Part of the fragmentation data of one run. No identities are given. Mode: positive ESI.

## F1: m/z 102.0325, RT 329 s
       m/e   Relative
   88.0230        999
   97.0320        592
  102.0296        535
   87.9830        378
   88.1229        150
   88.1098        136

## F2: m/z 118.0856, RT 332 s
       m/e   Relative
  118.0864        999
  113.9643        234

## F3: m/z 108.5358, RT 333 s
       m/e   Relative
   98.5111        999
  100.1429        382
   97.5144        343
   98.5814        164
   97.5282        109

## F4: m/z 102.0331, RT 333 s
       m/e   Relative
   88.0233        999
   97.0262        520
   79.0184        512
   90.0160        149

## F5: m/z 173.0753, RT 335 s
       m/e   Relative
  173.0786        999
  149.9845        471
   87.0939        431
  114.0938        416
  148.9759        416
  149.9383        288
  109.0959        264

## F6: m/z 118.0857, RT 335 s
       m/e   Relative
  118.0858        999
  101.8110         86

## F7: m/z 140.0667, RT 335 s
       m/e   Relative
  140.0667        999
   99.0735        382
  102.9697        382
  103.9727        268
  120.9743        188

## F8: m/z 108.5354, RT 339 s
       m/e   Relative
   98.5107        999
   97.5144        328
   86.9975        274
  104.3744         98
   99.1565         49

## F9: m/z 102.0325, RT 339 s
       m/e   Relative
   88.0213        999
   97.0268        790
   79.0177        354
   99.5350        331
   88.5246        314
   99.6163        192
   91.7101        163
   90.1405        110
   91.7977         64

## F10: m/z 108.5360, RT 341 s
       m/e   Relative
   98.5109        999
   99.5311        319
   97.5145        255

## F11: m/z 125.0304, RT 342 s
       m/e   Relative
  124.0865        999
  125.0873        540
  124.3125        279

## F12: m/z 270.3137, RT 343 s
       m/e   Relative
   96.0458        999
  212.9602        981
  156.0040        908
   82.9443        817
  228.9052        763
  232.9291        745
   80.9468        709
  266.0156        618
  135.0038        563

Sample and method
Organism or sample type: Homo sapiens
Mass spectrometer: maXis
Method: C18 positive ESI, maXis Q-TOF
Time: week 0.5
Treatment: personal products before study
Data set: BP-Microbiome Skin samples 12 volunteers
